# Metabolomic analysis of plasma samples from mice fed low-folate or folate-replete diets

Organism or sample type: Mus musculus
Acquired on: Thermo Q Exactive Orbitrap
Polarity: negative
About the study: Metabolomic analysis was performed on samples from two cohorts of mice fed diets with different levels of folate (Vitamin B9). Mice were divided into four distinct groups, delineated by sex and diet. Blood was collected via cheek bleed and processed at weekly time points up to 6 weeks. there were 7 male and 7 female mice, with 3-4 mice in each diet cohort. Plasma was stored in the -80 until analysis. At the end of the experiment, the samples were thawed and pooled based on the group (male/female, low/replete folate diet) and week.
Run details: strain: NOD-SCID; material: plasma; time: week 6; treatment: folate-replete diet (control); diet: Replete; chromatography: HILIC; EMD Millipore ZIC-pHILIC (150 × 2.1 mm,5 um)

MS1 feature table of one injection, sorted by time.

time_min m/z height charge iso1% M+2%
3.72 161.082 4.1e4 - - -
3.72 188.940 3.8e4 - - -
3.74 193.062 4.9e4 - - -
3.74 162.961 4.3e4 - - -
3.74 138.056 4.0e4 - - -
3.74 447.085 3.6e4 - - -
3.76 203.003 3.2e5 1 7 -
3.76 203.998 2.2e5 - - -
3.76 233.013 1.5e5 - - -
3.76 202.109 1.3e5 - - -
3.76 174.955 4.2e4 - - -
3.76 159.067 4.0e4 - - -
3.78 414.097 2.4e5 1 23 -
3.78 232.925 1.2e5 - - -
3.78 229.120 9.4e4 - - -
3.78 411.092 3.8e4 - - -
3.80 154.948 3.1e5 - - -
3.80 320.896 6.3e4 - - -
3.80 396.866 4.9e4 - - -
3.82 177.023 1.5e5 - - -
3.82 173.958 6.8e4 - - -
3.84 191.083 1.7e5 1 13 -
3.84 416.094 7.3e4 - - -
3.84 358.881 6.5e4 1 27 -
3.84 259.130 3.6e4 - - -
3.84 292.892 3.5e4 - - -
3.86 210.045 5.3e4 - - -
3.90 202.019 9.6e4 - - -
3.90 241.977 6.0e4 - - -
3.94 111.020 4.0e5 1 7 -
3.94 195.034 1.4e5 - - -
3.94 181.087 5.8e4 - - -
3.96 226.049 5.9e4 - - -
3.96 164.036 3.6e4 - - -
3.98 252.088 1.4e5 - - -
3.98 125.900 1.2e5 - - -
3.98 94.982 7.0e4 - - -
3.98 493.914 5.6e4 - - -
3.98 263.040 4.3e4 - - -
3.98 211.975 4.0e4 - - -
4.00 158.062 1.1e5 - - -
4.00 251.079 7.2e4 - - -
4.00 235.981 3.6e4 - - -
4.02 212.083 1.7e5 - - -
4.02 211.983 8.6e4 - - -
4.02 401.047 6.0e4 - - -
4.02 166.994 5.6e4 - - -
4.02 439.060 4.9e4 - - -
4.02 136.041 4.8e4 - - -
4.02 81.953 4.4e4 - - -
4.02 216.003 3.7e4 - - -
4.02 226.109 3.7e4 - - -
4.04 423.091 2.7e5 - - -
4.04 211.921 2.0e5 - - -
4.04 131.038 8.7e4 - - -
4.04 79.956 7.7e4 - - -
4.04 309.901 6.4e4 - - -
4.04 472.141 5.6e4 - - -
4.04 595.120 5.6e4 - - -
4.04 116.051 5.2e4 - - -
4.04 300.936 4.2e4 - - -
4.04 77.039 4.0e4 - - -
4.04 186.056 3.7e4 - - -
4.06 463.946 2.9e5 1 23 -
4.06 425.013 2.7e5 1 14 -
4.06 507.953 1.8e5 1 27 15
4.06 385.969 1.3e5 - - -
4.06 273.977 1.2e5 - - -
4.06 468.977 7.5e4 - - -
4.06 671.174 5.6e4 - - -
4.06 697.963 4.9e4 - - -
4.06 213.187 4.6e4 - - -
4.06 571.893 4.0e4 - - -
4.06 167.054 3.9e4 - - -
4.06 94.984 3.6e4 - - -
4.08 132.045 3.1e5 1 10 -
4.08 80.965 2.9e5 - - -
4.08 291.960 1.8e5 - - -
4.08 489.942 1.4e5 1 39 -
4.08 470.071 1.2e5 - - -
4.08 125.900 1.1e5 - - -
4.08 681.990 9.0e4 - - -
4.08 658.084 7.1e4 - - -
4.08 636.103 6.1e4 - - -
4.08 311.899 5.3e4 - - -
4.08 142.940 3.5e4 - - -
4.10 462.969 2.3e5 1 20 14
4.10 486.934 2.2e5 - - -
4.10 483.066 1.2e5 - - -
4.10 488.931 9.0e4 - - -
4.10 249.959 6.8e4 - - -
4.10 567.921 6.7e4 - - -
4.10 424.094 6.5e4 - - -
4.10 424.005 5.8e4 - - -
4.10 210.995 5.7e4 - - -
4.10 506.956 5.5e4 - - -
4.10 81.046 5.1e4 - - -
4.10 132.057 4.4e4 - - -
4.10 339.950 3.9e4 - - -
4.10 512.081 3.7e4 - - -
4.10 869.579 3.7e4 - - -
4.12 107.050 2.4e5 1 13 -
4.12 212.086 1.9e5 - - -
4.12 613.222 5.4e4 - - -
4.12 414.028 4.8e4 - - -
4.12 227.129 4.3e4 - - -
4.12 221.183 4.0e4 - - -
4.14 197.958 6.7e4 - - -
4.14 130.932 5.9e4 - - -
4.14 212.025 4.1e4 - - -
4.14 201.018 4.0e4 - - -
4.16 165.056 2.1e5 - - -
4.16 195.114 6.9e4 - - -
4.17 172.098 4.5e4 - - -
4.17 384.973 3.8e4 - - -
4.19 136.992 6.5e4 - - -
4.19 211.967 4.3e4 - - -
4.19 159.030 3.5e4 - - -
4.21 80.965 2.3e5 - - -
4.21 148.907 1.1e5 - - -
4.21 188.093 8.8e4 - - -
4.23 257.925 1.0e5 - - -
4.25 164.987 1.3e5 - - -
4.27 259.130 6.2e4 - - -
4.27 225.088 5.1e4 - - -
4.29 148.907 2.7e5 - - -
4.29 112.041 2.1e5 1 8 -
4.29 131.072 1.5e5 - - -
4.29 353.001 8.2e4 - - -
4.29 187.062 6.6e4 - - -
4.29 178.881 6.6e4 - - -
4.31 222.992 3.7e4 - - -
4.31 396.044 3.6e4 - - -
4.35 212.015 6.3e4 - - -
4.37 220.937 8.8e4 - - -
4.37 137.036 7.9e4 - - -
4.37 302.929 3.5e4 - - -
4.41 200.003 1.1e5 - - -
4.41 158.083 6.9e4 - - -
4.41 320.896 6.5e4 - - -
4.45 134.048 4.5e4 - - -
4.45 342.168 3.6e4 - - -
4.47 181.018 4.4e4 - - -
4.51 215.104 2.0e5 1 12 -
4.51 387.142 1.0e5 - - -
4.51 293.117 4.5e4 - - -
4.51 86.025 3.9e4 - - -
4.55 185.013 9.0e4 - - -
4.55 195.034 7.2e4 - - -
4.55 385.166 5.2e4 - - -
4.59 276.932 1.3e5 - - -
4.61 202.073 1.1e5 - - -
4.61 322.078 8.0e4 - - -
4.61 221.094 5.9e4 - - -
4.61 223.076 5.4e4 - - -
4.61 150.018 4.7e4 - - -
4.63 371.145 1.2e5 1 22 -
4.63 399.059 4.5e4 - - -
4.65 348.043 3.7e5 1 11 -
4.65 155.002 1.5e5 - - -
4.65 256.156 1.1e5 - - -
4.65 168.028 4.0e4 - - -
4.67 240.086 4.5e4 - - -
4.71 73.030 2.1e5 - - -
4.73 115.071 4.3e5 1 4 -
4.73 117.020 1.7e5 - - -
4.73 400.055 1.7e5 - - -
4.73 99.009 5.5e4 - - -
4.73 122.025 4.5e4 - - -
4.73 472.974 3.6e4 - - -
4.75 392.070 1.0e5 - - -
4.75 470.010 4.7e4 - - -
4.77 221.031 1.2e5 - - -
4.77 113.055 4.4e4 - - -
4.77 218.100 3.6e4 - - -
4.79 147.067 1.4e5 - - -
4.79 117.056 1.3e5 - - -
4.79 149.046 4.6e4 - - -
4.81 110.036 5.9e4 - - -
4.83 160.062 1.2e5 - - -
4.83 143.035 1.1e5 - - -
4.83 174.056 8.8e4 - - -
4.83 334.028 4.0e4 - - -
4.85 361.139 4.5e4 - - -
4.87 114.020 8.0e4 - - -
4.91 88.041 5.7e4 - - -
4.91 336.131 4.6e4 - - -
4.95 413.119 4.1e4 - - -
4.97 339.039 7.9e4 - - -
4.97 279.039 5.9e4 - - -
4.99 361.161 1.9e5 1 13 -
4.99 425.014 7.9e4 - - -
4.99 329.022 6.8e4 - - -
4.99 306.059 5.4e4 - - -
4.99 655.196 4.8e4 - - -
5.01 408.142 4.1e5 1 19 -
5.01 82.954 4.1e5 - - -
5.01 327.025 1.7e5 - - -
5.01 84.951 1.4e5 - - -
5.01 174.096 7.3e4 - - -
5.01 165.069 5.4e4 - - -
5.01 189.005 3.9e4 - - -
5.03 243.063 3.9e5 1 11 -
5.03 351.134 2.2e5 1 19 -
5.03 418.169 1.9e5 - - -
5.03 585.090 9.0e4 1 37 -
5.03 414.097 7.6e4 - - -
5.03 214.092 5.5e4 - - -
5.03 417.962 5.2e4 - - -
5.03 208.099 3.6e4 - - -
5.03 296.101 3.5e4 - - -
5.05 410.089 1.2e5 - - -
5.05 204.065 1.1e5 - - -
5.05 375.161 8.1e4 - - -
5.05 265.045 6.0e4 - - -
5.05 279.164 3.5e4 - - -
5.05 445.983 3.5e4 - - -
5.07 348.065 2.7e5 - - -
5.07 156.076 2.6e5 - - -
5.07 425.121 2.2e5 1 22 -
5.07 130.051 1.8e5 - - -
5.07 410.158 1.3e5 - - -
5.07 433.107 8.2e4 - - -
5.07 188.987 4.2e4 - - -
5.09 135.045 2.8e5 - - -
5.09 148.049 7.3e4 - - -
5.09 167.018 5.3e4 - - -
5.09 166.076 5.0e4 - - -
5.09 392.140 4.5e4 - - -
5.09 371.188 4.3e4 - - -
5.09 216.088 3.7e4 - - -
5.11 175.025 8.0e4 - - -
5.11 190.073 7.8e4 - - -
5.11 84.009 5.5e4 - - -
5.11 210.045 4.3e4 - - -
5.11 368.113 4.3e4 - - -
5.11 134.038 4.2e4 - - -
5.11 440.980 3.5e4 - - -
5.13 163.041 2.6e5 1 9 -
5.13 267.060 7.5e4 - - -
5.13 174.041 6.9e4 - - -
5.13 420.185 6.1e4 - - -
5.13 340.034 3.7e4 - - -
5.15 264.001 9.4e4 - - -
5.15 427.137 6.8e4 - - -
5.15 119.050 6.1e4 - - -
5.15 427.030 4.7e4 - - -
5.17 355.017 2.2e5 1 16 -
5.17 203.033 7.4e4 - - -
5.17 198.025 5.9e4 - - -
5.19 363.003 1.0e5 - - -
5.21 167.035 9.1e4 - - -
5.21 381.013 4.4e4 - - -
5.23 135.067 5.6e4 - - -
5.27 144.067 4.9e4 - - -
5.27 178.018 3.7e4 - - -
5.29 326.125 1.1e5 - - -
5.30 142.051 1.9e5 - - -
5.30 123.045 6.5e4 - - -
5.30 888.571 3.7e4 - - -
5.32 135.945 5.4e4 - - -
5.32 336.153 3.7e4 - - -
5.34 91.040 2.7e5 - - -
5.34 269.067 1.6e5 1 18 -
5.34 117.037 7.6e4 - - -
5.34 150.023 5.5e4 - - -
5.34 474.844 3.6e4 - - -
5.36 358.881 8.1e4 - - -
5.38 220.977 1.2e5 - - -
5.40 226.084 1.7e5 - - -
5.40 292.892 6.0e4 - - -
5.40 155.947 5.8e4 - - -
5.42 104.044 1.0e5 - - -
5.42 110.025 7.3e4 - - -
5.42 79.957 6.4e4 - - -
5.44 253.120 7.8e4 - - -
5.44 140.978 3.5e4 - - -
5.46 263.024 3.9e5 1 10 5
5.48 133.051 8.5e4 - - -
5.48 284.126 6.7e4 - - -
5.50 396.866 7.0e4 1 28 -
5.50 94.982 5.8e4 - - -
5.52 280.903 9.2e4 - - -
5.52 156.031 5.2e4 - - -
5.52 228.932 3.6e4 - - -
5.54 298.914 1.3e5 - - -
5.54 244.119 6.7e4 - - -
5.54 199.073 4.6e4 - - -
5.56 180.034 1.2e5 - - -
5.56 571.302 6.2e4 - - -
5.56 194.940 6.0e4 - - -
5.56 343.064 5.7e4 - - -
5.56 857.525 5.3e4 - - -
5.56 467.142 4.8e4 - - -
5.56 248.151 3.6e4 - - -
5.56 250.037 3.5e4 - - -
5.58 381.044 1.3e5 - - -
5.58 205.072 5.2e4 - - -
5.58 188.940 5.1e4 - - -
5.58 325.185 5.1e4 - - -
5.58 194.119 3.9e4 - - -
5.60 292.141 2.5e5 - - -
5.60 190.051 2.0e5 - - -
5.60 216.831 1.5e5 - - -
5.60 312.732 6.3e4 - - -
5.60 299.158 6.0e4 - - -
5.60 281.151 4.1e4 - - -
5.62 212.835 3.4e5 - - -
5.62 103.015 2.7e5 - - -
5.62 265.148 1.3e5 - - -
5.62 427.119 1.2e5 - - -
5.62 465.305 1.1e5 - - -
5.62 419.012 8.7e4 - - -
5.62 172.098 7.8e4 - - -
5.62 227.024 4.1e4 - - -
5.62 861.555 4.1e4 - - -
5.64 223.799 4.2e5 - - -
5.64 214.833 3.7e5 - - -
5.64 134.865 3.5e5 - - -
5.64 221.801 3.0e5 - - -
5.64 207.078 2.0e5 - - -
5.64 317.052 1.2e5 - - -
5.64 887.565 1.0e5 - - -
5.64 290.182 9.8e4 - - -
5.64 390.159 6.9e4 - - -
5.64 161.065 5.5e4 - - -
5.64 235.122 5.2e4 - - -
5.64 227.093 4.5e4 - - -
5.64 135.971 4.4e4 - - -
5.64 124.041 3.7e4 - - -
5.66 336.899 3.4e5 - - -
5.66 225.796 2.4e5 - - -
5.66 125.900 2.2e5 - - -
5.66 347.957 1.5e5 - - -
5.66 189.058 1.2e5 - - -
5.66 144.046 1.2e5 - - -
5.66 238.128 1.0e5 - - -
5.66 258.079 8.9e4 - - -
5.66 231.069 8.2e4 - - -
5.66 227.794 7.7e4 - - -
5.66 205.868 7.3e4 - - -
5.66 79.957 7.1e4 - - -
5.66 242.102 6.5e4 - - -
5.66 213.077 5.7e4 - - -
5.66 74.025 4.7e4 - - -
5.66 297.918 4.4e4 - - -
5.66 328.156 4.3e4 - - -
5.66 215.057 4.0e4 - - -
5.68 826.073 1.4e5 - - -
5.68 444.941 1.2e5 - - -
5.68 146.061 1.2e5 - - -
5.68 311.070 9.3e4 - - -
5.68 226.969 9.2e4 - - -
5.68 237.006 7.4e4 - - -
5.68 342.136 5.6e4 - - -
5.68 156.944 5.2e4 - - -
5.68 314.983 4.4e4 - - -
5.70 304.053 3.9e5 - - -
5.70 232.925 2.7e5 - - -
5.70 194.906 1.6e5 - - -
5.70 174.041 1.5e5 - - -
5.70 290.983 1.2e5 - - -
5.70 365.968 1.2e5 - - -
5.70 426.931 1.2e5 - - -
5.70 341.176 1.1e5 - - -
5.70 330.943 1.0e5 - - -
5.70 386.183 8.5e4 - - -
5.70 186.974 8.5e4 - - -
5.70 170.080 8.1e4 - - -
5.70 260.083 8.0e4 - - -
5.70 231.049 7.0e4 - - -
5.70 149.010 5.6e4 - - -
5.70 219.171 5.5e4 - - -
5.70 293.144 4.7e4 - - -
5.70 187.071 3.7e4 - - -
5.72 287.990 4.2e5 - - -
5.72 89.001 3.7e5 - - -
5.72 272.973 2.9e5 - - -
5.72 261.079 2.7e5 - - -
5.72 283.164 2.6e5 - - -
5.72 89.015 1.9e5 - - -
5.72 335.903 1.1e5 - - -
5.72 174.955 9.6e4 - - -
5.72 381.204 8.0e4 - - -
5.72 377.143 6.6e4 - - -
5.72 172.019 6.1e4 - - -
5.74 826.408 1.2e5 - - -
5.74 187.031 1.2e5 - - -
5.74 223.040 1.2e5 - - -
5.74 89.043 1.0e5 - - -
5.74 153.023 1.0e5 - - -
5.74 337.899 9.5e4 - - -
5.74 89.006 7.5e4 - - -
5.74 259.921 6.9e4 - - -
5.74 193.998 6.6e4 - - -
5.74 219.181 6.2e4 - - -
5.74 301.057 5.8e4 - - -
5.74 162.961 5.8e4 - - -
5.74 925.716 5.3e4 - - -
5.74 895.595 5.0e4 - - -
